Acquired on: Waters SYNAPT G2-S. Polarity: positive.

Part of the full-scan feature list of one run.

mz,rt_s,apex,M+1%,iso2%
745.331,826,4.9e2,-,-
589.203,826,6.8e2,-,-
577.240,826,4.9e2,-,-
753.372,826,4.7e2,-,-
644.263,826,4.6e2,-,-
515.207,827,4.5e2,-,-
701.310,827,4.2e2,-,-
643.270,827,5.7e2,-,-
471.172,827,5.2e2,-,-
620.296,827,5.1e2,-,-
759.200,827,8.6e2,-,-
621.281,827,5.1e2,-,-
615.199,828,5.4e2,-,-
270.140,828,4.4e2,-,-
356.113,828,4.4e2,-,-
502.190,828,4.1e2,-,-
630.271,828,6.3e2,55,-
816.376,828,5.3e2,-,-
486.182,828,4.2e2,-,-
346.304,828,7.8e2,-,-
564.259,829,7.0e2,-,-
493.219,829,6.5e2,-,-
432.167,830,7.4e2,-,-
485.198,830,4.2e2,-,-
409.178,830,4.9e2,-,-
833.225,831,6.5e2,-,-
180.100,831,6.2e2,-,-
241.268,831,5.3e2,-,-
346.131,831,4.8e2,-,-
710.348,831,4.2e2,-,-
772.340,831,6.3e2,-,-
515.207,831,5.0e2,-,-
718.360,831,4.6e2,-,-
790.358,832,4.7e2,-,-
630.269,832,7.4e2,-,-
515.528,832,6.6e2,-,-
670.260,832,5.7e2,-,-
228.086,832,5.3e2,-,-
505.222,832,4.7e2,-,-
687.286,832,4.5e2,-,-
660.238,832,4.2e2,-,-
630.278,832,4.1e2,-,-
199.104,832,8.1e2,-,-
329.106,832,5.7e2,-,-
573.228,832,5.5e2,-,-
576.257,832,5.1e2,-,-
280.092,832,5.0e2,-,-
557.220,832,4.5e2,-,-
560.221,832,4.2e2,-,-
459.472,833,6.6e2,-,-
428.029,833,7.9e2,-,-
493.223,833,7.5e2,-,-
800.071,833,4.7e2,-,-
462.201,833,4.3e2,-,-
872.345,833,4.1e2,-,-
556.233,833,6.8e2,-,-
723.352,833,5.0e2,-,-
635.799,833,4.7e2,-,-
349.323,833,4.1e2,-,-
786.070,834,5.9e2,73,-
678.471,834,4.3e2,-,-
524.218,834,4.2e2,-,-
768.606,834,8.2e2,-,-
730.270,834,7.4e2,-,-
778.588,834,6.6e2,-,-
505.230,834,5.7e2,-,-
686.190,834,4.9e2,-,-
644.269,834,4.8e2,-,-
662.302,834,4.1e2,-,-
518.167,834,4.1e2,-,-
789.081,834,4.7e2,-,-
668.333,834,4.4e2,-,-
480.210,834,4.2e2,-,-
422.188,834,6.4e2,-,-
906.241,834,4.4e2,-,-
467.226,835,5.4e2,-,-
856.368,835,5.3e2,-,-
599.782,835,4.6e2,-,-
791.379,835,4.3e2,-,-
564.266,837,6.1e2,-,-
430.158,837,6.5e2,-,-
447.131,837,4.6e2,-,-
471.175,837,5.9e2,-,-
485.197,837,4.2e2,-,-
604.280,837,6.3e2,-,-
319.127,837,5.6e2,-,-
459.468,838,7.2e2,-,-
751.223,838,7.1e2,-,-
675.303,838,6.4e2,-,-
719.312,838,5.2e2,-,-
356.110,838,5.0e2,-,-
745.350,838,7.1e2,-,-
258.275,838,4.8e2,-,-
739.368,838,4.9e2,-,-
616.249,838,4.2e2,-,-
506.207,839,7.3e2,-,-
304.079,839,4.3e2,-,-
537.258,839,6.1e2,-,-
488.202,839,6.1e2,-,-
757.374,839,5.4e2,-,-
761.207,839,4.4e2,-,-
462.199,840,7.5e2,-,-
741.296,840,5.0e2,-,-
557.217,840,5.6e2,-,-
270.141,840,4.6e2,-,-
630.272,841,8.5e2,-,-
772.342,841,5.1e2,-,-
715.302,841,4.7e2,-,-
242.281,841,4.6e2,-,-
777.369,841,5.6e2,-,-
433.157,841,4.6e2,-,-
329.102,841,7.5e2,-,-
515.530,841,5.6e2,-,-
544.163,841,4.6e2,-,-
698.322,841,4.4e2,-,-
817.373,842,5.0e2,-,-
682.340,842,5.0e2,-,-
745.354,842,6.1e2,60,-
679.323,842,4.9e2,-,-
329.099,842,4.4e2,-,-
635.295,842,5.3e2,-,-
611.300,842,4.3e2,-,-
719.317,842,4.4e2,-,-
668.340,842,4.2e2,-,-
604.271,843,6.4e2,-,-
375.092,843,6.3e2,-,-
236.088,843,4.3e2,-,-
745.340,843,8.1e2,-,-
268.258,843,4.6e2,-,-
621.281,843,4.6e2,-,-
559.234,843,8.2e2,-,-
834.225,843,5.8e2,-,-
717.358,843,5.6e2,-,-
329.107,843,5.2e2,-,-
857.372,843,4.2e2,-,-
422.190,844,6.0e2,-,-
471.170,844,4.5e2,-,-
701.297,844,4.3e2,-,-
557.218,844,5.8e2,-,-
505.229,844,4.6e2,-,-
798.392,844,4.4e2,-,-
671.317,844,4.4e2,-,-
710.352,844,4.1e2,-,-
687.289,844,4.1e2,-,-
686.233,844,4.2e2,-,-
391.146,846,7.7e2,-,-
556.233,846,6.5e2,-,-
753.365,846,4.8e2,-,-
180.099,846,4.7e2,-,-
600.282,846,4.4e2,-,-
409.175,846,7.2e2,-,-
752.223,846,5.0e2,-,-
158.948,846,4.6e2,-,-
241.268,846,4.4e2,-,-
416.150,846,5.1e2,-,-
599.225,846,5.0e2,-,-
502.192,846,4.7e2,-,-
621.278,846,4.7e2,-,-
761.212,846,4.5e2,-,-
577.255,846,5.7e2,-,-
801.306,847,6.8e2,-,-
824.402,847,5.2e2,-,-
741.299,847,4.8e2,-,-
729.357,847,4.4e2,-,-
647.300,847,4.2e2,-,-
434.191,847,4.4e2,-,-
242.280,848,5.3e2,-,-
902.436,848,5.2e2,-,-
390.162,848,8.0e2,-,-
706.339,848,4.6e2,-,-
866.429,848,4.3e2,-,-
486.186,848,4.3e2,-,-
501.194,848,7.6e2,-,-
533.234,848,6.1e2,-,-
576.260,848,5.6e2,-,-
400.137,848,5.4e2,-,-
304.080,848,4.6e2,-,-
797.398,848,4.2e2,-,-
270.139,848,4.1e2,-,-
515.530,848,6.5e2,-,-
604.274,848,5.3e2,-,-
324.141,848,5.3e2,-,-
760.198,848,5.2e2,-,-
856.369,848,4.8e2,-,-
422.184,848,4.8e2,-,-
320.110,848,4.7e2,-,-
812.335,848,4.5e2,-,-
156.959,848,4.4e2,-,-
789.383,848,4.4e2,-,-
730.277,849,4.1e2,-,-
505.222,849,6.0e2,-,-
502.193,849,5.6e2,-,-
324.151,849,5.1e2,-,-
611.175,849,4.3e2,-,-
718.330,850,6.3e2,-,-
577.251,850,5.9e2,-,-
374.138,850,5.5e2,-,-
772.339,850,5.4e2,-,-
544.162,850,4.2e2,-,-
428.029,851,5.2e2,-,-
591.274,851,4.4e2,-,-
745.362,851,4.2e2,-,-
156.960,852,4.4e2,-,-
574.245,852,4.3e2,-,-
681.843,853,4.6e2,-,-
648.282,853,7.0e2,-,-
510.249,853,4.3e2,-,-
745.353,853,5.8e2,-,-
329.107,853,5.9e2,-,-
741.297,853,4.4e2,-,-
644.265,854,5.1e2,-,-
480.210,854,4.6e2,-,-
761.205,854,4.1e2,-,-
444.172,854,8.4e2,-,-
621.280,854,5.8e2,-,-
679.324,854,4.7e2,-,-
693.333,854,4.7e2,-,-
636.294,854,4.4e2,-,-
359.118,854,6.7e2,-,-
462.184,854,6.2e2,-,-
433.157,854,5.3e2,-,-
467.226,854,5.0e2,-,-
557.220,854,4.8e2,-,-
528.191,854,4.8e2,-,-
595.253,854,4.4e2,-,-
486.182,854,4.1e2,-,-
687.288,854,5.8e2,-,-
351.149,854,5.4e2,-,-
577.244,855,6.4e2,-,-
505.228,855,4.9e2,-,-
928.455,855,4.4e2,-,-
599.225,855,4.6e2,-,-
715.300,855,4.4e2,-,-
789.378,856,6.3e2,-,-
608.292,856,5.3e2,-,-
515.208,856,5.2e2,-,-
400.136,856,4.9e2,-,-
752.222,856,4.7e2,-,-
362.364,856,6.9e2,-,-
324.146,856,6.8e2,-,-
738.362,856,4.7e2,-,-
280.091,856,4.3e2,-,-
691.335,856,4.3e2,-,-
296.289,857,4.5e2,-,-
505.228,857,5.5e2,-,-
486.182,857,5.1e2,-,-
613.293,857,4.6e2,-,-
630.269,858,8.4e2,-,-
307.123,858,6.5e2,-,-
324.148,858,6.6e2,-,-
717.354,858,5.6e2,-,-
763.380,858,4.2e2,-,-
730.273,858,6.4e2,-,-
816.382,858,6.1e2,-,-
715.299,858,4.7e2,-,-
557.219,858,4.1e2,-,-
739.358,859,4.8e2,-,-
635.296,859,6.5e2,-,-
788.391,859,5.2e2,-,-
842.412,859,4.8e2,-,-
714.288,859,8.2e2,-,-
459.467,859,6.7e2,-,-
435.172,859,6.6e2,-,-
742.355,859,5.0e2,-,-
533.239,860,6.7e2,-,-
833.226,860,6.1e2,-,-
576.261,860,4.7e2,-,-
621.306,860,5.0e2,-,-
241.268,860,4.8e2,-,-
810.404,860,4.2e2,-,-
741.362,860,4.2e2,-,-
506.212,861,5.1e2,-,-
746.346,861,4.5e2,-,-
745.373,861,4.6e2,-,-
573.227,861,4.4e2,-,-
870.427,861,5.5e2,-,-
729.354,861,4.2e2,-,-
785.338,862,5.6e2,-,-
670.261,862,5.2e2,-,-
400.135,862,4.1e2,-,-
600.279,862,7.7e2,-,-
556.233,862,4.6e2,-,-
329.100,862,7.7e2,-,-
706.330,862,6.6e2,-,-
506.206,862,6.3e2,-,-
152.068,862,5.9e2,-,-
326.373,862,5.7e2,-,-
631.274,862,5.6e2,-,-
686.187,863,6.8e2,-,-
286.306,863,4.9e2,-,-
409.177,863,5.8e2,-,-
471.172,863,4.1e2,-,-
843.383,863,4.2e2,-,-
621.281,863,6.9e2,-,-
760.205,863,5.1e2,-,-
719.320,863,4.4e2,-,-
480.214,863,4.3e2,-,-
631.253,863,4.2e2,-,-
801.304,863,4.2e2,-,-
656.313,863,4.1e2,-,-
706.340,864,5.7e2,-,-
692.318,864,5.3e2,-,-
591.269,864,4.9e2,-,-
769.364,864,4.5e2,-,-
821.401,864,4.2e2,-,-
415.149,864,7.6e2,-,-
659.235,864,6.0e2,-,-
799.392,864,5.5e2,-,-
452.196,864,4.3e2,-,-
858.422,864,4.3e2,-,-
599.225,864,4.2e2,-,-
510.248,864,5.6e2,-,-
433.156,864,4.3e2,-,-
576.260,865,6.7e2,-,-
715.297,865,4.9e2,-,-
467.226,865,4.6e2,-,-
533.235,865,5.8e2,-,-
723.352,865,5.6e2,-,-
746.340,865,5.5e2,-,-
773.337,865,4.5e2,-,-
668.337,866,5.4e2,-,-
524.219,866,6.3e2,-,-
671.317,866,4.8e2,-,-
486.182,866,4.6e2,-,-
374.139,866,4.1e2,-,-
816.378,866,7.0e2,-,-
621.284,866,5.7e2,-,-
573.229,866,5.6e2,-,-
763.375,866,5.3e2,-,-
856.366,866,5.3e2,-,-
741.297,866,4.5e2,-,-
604.273,866,6.7e2,-,-
329.103,866,6.7e2,-,-
644.267,866,5.2e2,-,-
351.147,866,4.7e2,-,-
599.220,866,4.5e2,-,-
286.304,866,4.1e2,-,-
493.224,867,8.0e2,-,-
675.307,867,7.6e2,-,-
378.158,867,4.3e2,-,-
742.366,867,4.2e2,-,-
577.248,867,4.7e2,-,-
576.263,867,6.5e2,-,-
799.396,867,6.5e2,-,-
158.949,867,5.1e2,-,-
852.417,867,5.0e2,-,-
480.210,869,4.6e2,-,-
635.297,869,6.3e2,-,-
762.376,869,5.7e2,-,-
444.171,869,7.2e2,-,-
778.370,869,5.4e2,-,-
462.184,869,5.4e2,-,-
356.110,869,4.5e2,-,-
560.238,869,4.4e2,-,-
648.284,869,4.4e2,-,-
777.376,870,4.8e2,-,-
659.237,871,6.8e2,-,-
648.281,871,6.1e2,-,-
505.226,871,5.3e2,-,-
716.320,871,4.3e2,-,-
746.337,871,4.2e2,-,-
533.227,871,6.4e2,-,-
763.388,871,5.4e2,-,-
798.387,871,5.3e2,-,-
280.092,871,5.1e2,-,-
833.225,871,4.9e2,-,-
813.394,871,4.9e2,-,-
319.127,872,5.8e2,-,-
732.363,872,5.2e2,-,-
324.147,872,7.3e2,-,-
649.303,872,5.0e2,-,-
767.376,872,4.8e2,-,-
542.206,872,4.4e2,-,-
701.303,872,7.5e2,-,-
752.223,872,7.2e2,-,-
870.425,872,6.3e2,-,-
156.959,872,6.3e2,-,-
728.353,872,5.6e2,-,-
362.363,872,4.4e2,-,-
826.400,872,4.4e2,-,-
887.431,872,4.3e2,-,-
557.217,872,4.8e2,-,-
785.331,873,6.0e2,-,-
801.304,873,5.1e2,-,-
710.350,873,4.8e2,-,-
687.288,873,4.3e2,-,-
415.142,873,7.3e2,-,-
577.243,873,6.1e2,-,-
576.259,873,8.2e2,-,-
857.423,873,5.2e2,-,-
794.387,873,4.6e2,-,-
152.068,873,4.3e2,-,-
874.431,873,6.2e2,-,-
728.857,873,6.2e2,-,-
733.351,873,5.2e2,-,-
487.497,873,4.9e2,-,-
324.144,874,6.2e2,-,-
686.181,874,5.4e2,-,-
1022.503,874,4.2e2,-,-
742.353,874,6.3e2,-,-
